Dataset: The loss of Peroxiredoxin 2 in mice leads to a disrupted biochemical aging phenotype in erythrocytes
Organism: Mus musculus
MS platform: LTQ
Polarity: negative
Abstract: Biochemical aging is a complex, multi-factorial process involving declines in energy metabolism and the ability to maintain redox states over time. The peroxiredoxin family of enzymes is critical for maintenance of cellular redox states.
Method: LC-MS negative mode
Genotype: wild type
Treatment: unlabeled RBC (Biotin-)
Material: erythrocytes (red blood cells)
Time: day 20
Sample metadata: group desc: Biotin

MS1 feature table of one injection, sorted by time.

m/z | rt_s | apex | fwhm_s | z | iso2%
500.6 | 36 | 2.2e3 | 3 | - | -
480.8 | 36 | 2.0e3 | 3 | - | -
631.7 | 36 | 1.6e3 | 2 | 1 | -
652.8 | 36 | 1.4e3 | 3 | - | -
822.6 | 36 | 1.4e3 | 3 | - | -
329.7 | 36 | 1.3e3 | 3 | - | -
846.7 | 36 | 1.3e3 | 4 | - | -
350.1 | 36 | 1.2e3 | 3 | - | -
496.9 | 36 | 1.1e3 | 3 | - | -
813.6 | 36 | 9.7e2 | 3 | - | -
492.9 | 36 | 9.5e2 | 3 | - | -
763.9 | 36 | 9.4e2 | 3 | - | -
585.8 | 37 | 8.8e3 | 2 | - | -
284.9 | 37 | 5.8e3 | 4 | - | -
114.2 | 37 | 5.6e3 | 5 | - | -
812.2 | 37 | 3.7e3 | 4 | - | -
432.1 | 37 | 2.4e3 | 2 | - | -
534.9 | 37 | 1.6e3 | 4 | - | -
744.3 | 37 | 1.5e3 | 3 | - | -
724.3 | 37 | 1.4e3 | 4 | - | -
824.1 | 37 | 1.3e3 | 3 | - | -
711.7 | 37 | 1.2e3 | 3 | - | -
722.3 | 37 | 1.1e3 | 4 | - | -
262.2 | 37 | 9.9e2 | 3 | - | -
252.5 | 37 | 1.2e4 | 2 | - | -
603.6 | 37 | 9.6e3 | 2 | - | -
134.2 | 37 | 5.9e3 | 4 | - | -
243.2 | 37 | 4.9e3 | 5 | - | -
701.5 | 37 | 4.3e3 | 2 | - | -
355.1 | 37 | 3.8e3 | 3 | - | -
452.8 | 37 | 3.2e3 | 3 | - | -
439.9 | 37 | 1.7e3 | 3 | - | -
166.1 | 38 | 3.5e3 | 3 | - | -
178.1 | 38 | 2.5e3 | 6 | - | -
760.5 | 38 | 1.6e3 | 2 | - | -
741.8 | 38 | 1.5e3 | 2 | - | -
581.6 | 38 | 1.1e3 | 2 | - | -
341.8 | 38 | 9.1e3 | 3 | - | -
209.0 | 38 | 7.7e3 | 3 | - | -
710.8 | 38 | 5.8e3 | 2 | - | -
238.1 | 38 | 3.4e3 | 2 | - | -
614.3 | 38 | 3.2e3 | 1 | - | -
468.0 | 38 | 3.1e3 | 2 | - | -
174.1 | 38 | 3.0e3 | 4 | - | -
232.1 | 38 | 2.4e3 | 2 | - | -
425.5 | 38 | 1.1e3 | 4 | - | -
888.8 | 38 | 1.1e3 | 3 | - | -
296.8 | 39 | 1.3e4 | 2 | 1 | -
340.9 | 39 | 1.1e4 | 3 | - | -
160.2 | 39 | 9.8e3 | 3 | - | -
279.1 | 39 | 2.2e3 | 3 | - | -
365.7 | 39 | 2.1e3 | 3 | - | -
347.1 | 39 | 1.9e3 | 3 | - | -
327.0 | 39 | 1.3e4 | 5 | - | -
291.2 | 39 | 1.0e4 | 2 | - | -
131.1 | 39 | 9.8e3 | 8 | - | -
248.5 | 39 | 8.3e3 | 2 | - | -
487.2 | 39 | 6.9e3 | 3 | - | -
439.0 | 39 | 5.2e3 | 3 | - | -
406.2 | 39 | 4.9e3 | 3 | - | -
293.7 | 39 | 3.6e3 | 2 | - | -
379.0 | 39 | 2.0e3 | 3 | - | -
540.8 | 39 | 1.1e3 | 2 | - | -
380.7 | 39 | 7.9e3 | 3 | - | -
148.1 | 39 | 6.8e3 | 3 | - | -
326.1 | 39 | 3.6e3 | 2 | - | -
128.2 | 39 | 3.4e3 | 3 | - | -
619.6 | 39 | 2.5e3 | 3 | - | -
335.3 | 39 | 2.2e3 | 2 | - | -
358.6 | 40 | 8.5e3 | 3 | - | -
317.0 | 40 | 7.2e3 | 2 | - | -
381.8 | 41 | 1.1e4 | 4 | - | -
626.1 | 41 | 1.1e4 | 4 | - | -
227.1 | 41 | 1.1e4 | 5 | - | -
713.8 | 41 | 9.0e3 | 3 | - | -
545.5 | 41 | 1.2e4 | 4 | - | -
567.5 | 41 | 1.2e4 | 5 | - | -
644.2 | 41 | 1.2e4 | 4 | - | -
438.6 | 41 | 1.2e4 | 2 | - | -
661.4 | 41 | 1.1e4 | 2 | - | -
544.5 | 41 | 1.1e4 | 4 | - | -
780.4 | 41 | 1.1e4 | 3 | - | -
736.2 | 41 | 1.0e4 | 5 | - | -
804.5 | 41 | 1.0e4 | 3 | - | -
663.4 | 41 | 9.2e3 | 2 | - | -
282.1 | 41 | 8.8e3 | 4 | - | -
711.7 | 41 | 8.6e3 | 5 | - | -
731.7 | 41 | 8.3e3 | 4 | - | -
607.0 | 41 | 8.1e3 | 4 | - | -
643.3 | 41 | 7.1e3 | 3 | - | -
104.2 | 41 | 6.7e3 | 5 | - | -
886.6 | 41 | 6.1e3 | 2 | - | -
724.2 | 42 | 1.3e4 | 3 | - | -
581.7 | 42 | 1.2e4 | 3 | - | -
593.5 | 42 | 1.2e4 | 5 | - | -
676.0 | 42 | 1.2e4 | 3 | - | -
681.9 | 42 | 1.2e4 | 4 | - | -
134.3 | 42 | 1.1e4 | 2 | - | -
716.1 | 42 | 1.1e4 | 4 | - | -
897.8 | 42 | 1.1e4 | 3 | - | -
